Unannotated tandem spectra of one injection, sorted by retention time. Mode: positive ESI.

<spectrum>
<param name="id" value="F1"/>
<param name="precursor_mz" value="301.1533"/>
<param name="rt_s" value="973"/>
<mz>301.153 245.088 91.059</mz>
<intensity>100 14 5</intensity>
</spectrum>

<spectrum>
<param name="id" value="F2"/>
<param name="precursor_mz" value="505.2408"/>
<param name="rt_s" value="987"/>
<mz>105.075 119.056 106.079 136.059 465.254 91.059</mz>
<intensity>100 15 9 8 6 6</intensity>
</spectrum>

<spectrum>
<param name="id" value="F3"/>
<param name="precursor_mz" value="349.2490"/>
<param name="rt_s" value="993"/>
<mz>349.249 145.108 347.270</mz>
<intensity>100 16 12</intensity>
</spectrum>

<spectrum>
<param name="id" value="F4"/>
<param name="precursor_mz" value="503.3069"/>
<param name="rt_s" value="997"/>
<mz>136.059 138.056 503.306 124.118 168.146 286.178 123.123 218.139 81.074 162.076 277.153</mz>
<intensity>100 29 24 22 20 19 18 8 6 4 4</intensity>
</spectrum>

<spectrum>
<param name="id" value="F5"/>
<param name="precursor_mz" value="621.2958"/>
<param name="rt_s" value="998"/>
<mz>565.232 566.234 621.296 509.167 83.054 227.936 131.092 245.948 212.925 91.059 246.932 229.932 228.921 337.038 247.943 510.171 567.235 147.123 267.953 225.941 105.075 243.951 248.926 151.023 175.023 393.099 540.027 289.954 164.967 269.947</mz>
<intensity>100 28 27 18 12 11 11 10 9 9 8 8 7 7 6 6 6 6 6 5 5 5 5 5 5 5 5 4 4 4</intensity>
</spectrum>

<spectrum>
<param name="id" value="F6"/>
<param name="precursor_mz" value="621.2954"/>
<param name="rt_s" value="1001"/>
<mz>565.231 566.235 621.295 509.167 83.054 131.092 91.059 227.936 147.123 337.037 393.101 567.239 245.948 105.075 212.924 510.170 175.024 229.932 228.921 141.076 246.932 248.927 116.068 151.022 163.023 225.940 115.060 269.949 226.925 453.104 165.077 166.085 289.954</mz>
<intensity>100 34 33 26 15 15 10 8 8 7 6 6 5 5 5 5 4 4 4 4 4 3 3 3 3 3 3 3 3 3 3 3 3</intensity>
</spectrum>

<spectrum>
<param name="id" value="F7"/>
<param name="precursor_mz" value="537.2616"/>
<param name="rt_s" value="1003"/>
<mz>368.146 537.260 490.259 321.143 199.030 369.149 443.256 491.263 322.147 81.074 123.122 223.092</mz>
<intensity>100 64 57 46 26 16 16 13 10 9 7 5</intensity>
</spectrum>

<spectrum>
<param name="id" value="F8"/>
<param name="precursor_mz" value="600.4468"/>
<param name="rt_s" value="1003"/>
<mz>386.320 600.447 387.323 123.123 102.097 81.074 84.085 91.059 79.059 117.076 93.075 388.327 115.045 67.058 346.289 77.043 95.091 412.336 105.075 329.260</mz>
<intensity>100 40 28 19 14 13 7 6 5 5 5 4 4 4 3 3 3 2 2 2</intensity>
</spectrum>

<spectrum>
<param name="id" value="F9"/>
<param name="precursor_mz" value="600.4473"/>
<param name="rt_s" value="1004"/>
<mz>386.320 600.447 387.324 123.123 102.097 81.074 84.085 91.059 412.337 95.090 79.058 67.058 115.044 99.049 346.288 93.075 388.326 117.076 329.260 133.056 131.092 255.171 119.092 124.127</mz>
<intensity>100 37 28 22 20 13 8 5 5 5 5 5 4 4 3 3 3 3 3 2 2 2 2 2</intensity>
</spectrum>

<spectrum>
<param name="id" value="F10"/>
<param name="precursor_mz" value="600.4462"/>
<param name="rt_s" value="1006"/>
<mz>386.320 600.447 387.324 123.123 102.096 81.074 84.085 91.059 79.058 115.045 67.058 95.090 388.328 346.287 412.336 99.049 105.075 93.074 329.261 117.075</mz>
<intensity>100 38 26 25 18 12 7 6 6 5 4 4 4 4 4 3 3 3 3 2</intensity>
</spectrum>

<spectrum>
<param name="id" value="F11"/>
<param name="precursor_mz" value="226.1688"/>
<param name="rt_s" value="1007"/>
<mz>226.169 134.103 106.070 93.062 90.981</mz>
<intensity>100 12 7 6 4</intensity>
</spectrum>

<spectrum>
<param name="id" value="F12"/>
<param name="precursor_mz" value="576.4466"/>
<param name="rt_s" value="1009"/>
<mz>362.320 576.446 363.323 102.097 123.123 81.074 84.085 95.091 305.259 67.058 115.044 322.286 388.336 79.058 93.075 364.325 255.171</mz>
<intensity>100 37 22 19 16 15 8 7 6 5 5 4 3 3 3 3 3</intensity>
</spectrum>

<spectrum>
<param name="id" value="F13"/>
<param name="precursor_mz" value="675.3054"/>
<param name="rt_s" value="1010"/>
<mz>675.305 603.209 604.213 109.106 619.240 335.079 391.180</mz>
<intensity>100 18 8 7 3 3 2</intensity>
</spectrum>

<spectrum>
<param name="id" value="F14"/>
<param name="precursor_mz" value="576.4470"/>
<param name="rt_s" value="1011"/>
<mz>362.320 576.447 363.324 123.123 102.097 81.074 84.085 305.261 93.075 67.058 95.091 388.336 115.045 79.058 105.075</mz>
<intensity>100 36 30 18 18 17 8 5 4 4 4 3 3 2 2</intensity>
</spectrum>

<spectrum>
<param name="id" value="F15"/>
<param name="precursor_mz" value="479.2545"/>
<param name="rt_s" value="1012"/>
<mz>310.139 432.252 263.137 479.255 385.250 81.074 311.142 141.023 433.255 123.123 264.140 386.253 95.090 79.058 434.230 387.229 312.143</mz>
<intensity>100 59 54 42 23 16 15 14 13 10 8 6 4 3 3 2 2</intensity>
</spectrum>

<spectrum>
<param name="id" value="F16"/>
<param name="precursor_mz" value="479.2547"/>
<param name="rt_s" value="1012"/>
<mz>310.139 432.252 263.137 479.255 385.250 311.143 433.255 81.074 141.023 123.123 264.140 386.253 434.258 434.233 79.058 95.090</mz>
<intensity>100 57 55 39 21 16 14 12 12 11 7 5 3 3 3 2</intensity>
</spectrum>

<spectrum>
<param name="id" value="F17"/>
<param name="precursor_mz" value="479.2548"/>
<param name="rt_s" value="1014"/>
<mz>310.139 263.137 432.253 479.255 385.250 141.023 81.074 433.256 311.143 123.123 264.141 386.254 434.232 95.090 312.144 387.230 265.116 192.109 222.095</mz>
<intensity>100 57 56 39 22 16 14 14 13 13 8 5 3 3 2 2 2 2 2</intensity>
</spectrum>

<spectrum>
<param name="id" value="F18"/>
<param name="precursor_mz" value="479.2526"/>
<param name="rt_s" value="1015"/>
<mz>310.139 263.137 432.252 479.255 385.250 141.023 81.074 311.142 433.256 123.123 264.140 386.254 79.059 95.090 434.230 222.084</mz>
<intensity>100 56 49 37 20 15 14 14 12 11 7 5 3 3 2 2</intensity>
</spectrum>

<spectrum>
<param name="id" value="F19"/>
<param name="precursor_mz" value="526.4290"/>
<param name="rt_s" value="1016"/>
<mz>312.302 526.429 313.306 255.243 123.123 102.096 84.085 81.074 95.090 338.320 272.270</mz>
<intensity>100 34 22 20 18 16 9 8 5 4 4</intensity>
</spectrum>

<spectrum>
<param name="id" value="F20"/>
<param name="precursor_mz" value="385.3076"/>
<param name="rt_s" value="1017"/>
<mz>385.308 383.328</mz>
<intensity>100 3</intensity>
</spectrum>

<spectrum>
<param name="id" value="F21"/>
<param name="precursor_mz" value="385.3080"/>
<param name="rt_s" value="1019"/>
<mz>385.308 383.328</mz>
<intensity>100 4</intensity>
</spectrum>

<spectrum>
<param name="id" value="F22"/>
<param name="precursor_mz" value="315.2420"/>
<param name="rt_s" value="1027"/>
<mz>315.242 313.228</mz>
<intensity>100 5</intensity>
</spectrum>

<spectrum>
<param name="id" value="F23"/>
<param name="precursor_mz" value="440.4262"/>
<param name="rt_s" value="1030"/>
<mz>440.427 340.335 283.275 341.338 300.303 102.097 85.069 84.085 301.306 81.074 62.063 284.278 384.363 67.058 342.342</mz>
<intensity>100 71 20 15 13 9 7 5 4 4 4 3 2 2 2</intensity>
</spectrum>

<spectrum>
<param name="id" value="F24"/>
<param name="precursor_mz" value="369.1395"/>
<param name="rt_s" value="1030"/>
<mz>369.140 165.077 91.059 166.084 243.068 65.042 195.089 261.078 196.098</mz>
<intensity>100 27 21 12 5 5 5 5 4</intensity>
</spectrum>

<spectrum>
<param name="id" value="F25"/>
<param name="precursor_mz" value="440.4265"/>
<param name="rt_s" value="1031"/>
<mz>440.427 340.335 283.275 300.302 341.338 102.097 85.069 84.085 284.279 62.064 81.074 301.306 384.362 71.089 123.123 342.342 184.179 95.091 67.058</mz>
<intensity>100 73 22 18 18 10 6 6 4 3 3 3 3 2 2 2 2 2 1</intensity>
</spectrum>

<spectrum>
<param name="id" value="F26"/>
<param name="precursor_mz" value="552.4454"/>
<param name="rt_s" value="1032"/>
<mz>338.319 552.445 339.323 102.097 123.123 281.260 81.074 84.085 115.045 364.336 79.058 69.074 298.286 95.091 67.058 282.262 277.226</mz>
<intensity>100 43 26 21 17 12 11 7 5 5 4 4 4 4 3 2 2</intensity>
</spectrum>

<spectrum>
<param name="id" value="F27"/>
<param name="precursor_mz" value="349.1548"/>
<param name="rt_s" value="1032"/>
<mz>191.115 349.155 137.066 119.055 192.119 93.074 91.059 347.269</mz>
<intensity>100 27 24 18 15 8 5 4</intensity>
</spectrum>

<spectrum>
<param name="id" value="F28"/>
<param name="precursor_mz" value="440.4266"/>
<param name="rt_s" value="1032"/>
<mz>440.427 340.335 283.275 300.302 341.338 102.097 85.069 84.085 284.278 301.305 81.074 384.363 62.064 123.123 95.090 184.178 342.341 71.089</mz>
<intensity>100 72 22 19 16 11 7 5 4 4 4 3 3 2 2 2 2 2</intensity>
</spectrum>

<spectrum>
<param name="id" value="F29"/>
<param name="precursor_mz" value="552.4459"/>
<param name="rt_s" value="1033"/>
<mz>338.319 552.445 339.322 123.123 102.096 81.074 281.259 136.059 84.085 69.074 115.044 95.090 67.058 364.336 298.287 79.059 124.118 282.262 93.075 340.325</mz>
<intensity>100 36 21 16 15 13 10 9 8 4 4 4 3 3 3 3 2 2 2 2</intensity>
</spectrum>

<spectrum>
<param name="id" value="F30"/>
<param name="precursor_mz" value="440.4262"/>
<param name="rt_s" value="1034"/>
<mz>440.426 340.335 283.275 300.302 341.338 102.097 85.069 84.085 284.278 301.306 81.074 384.362 62.064 123.123 342.341 71.089 95.090 184.178 67.058</mz>
<intensity>100 74 23 20 17 10 7 5 4 4 4 3 3 2 2 2 2 2 2</intensity>
</spectrum>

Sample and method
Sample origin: Pseudo-nitzschia multistriata
Mass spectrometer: Bruker Daltonics maXis series
Material: cell pellet endo-metabolites
Medium: artificial sea water
Data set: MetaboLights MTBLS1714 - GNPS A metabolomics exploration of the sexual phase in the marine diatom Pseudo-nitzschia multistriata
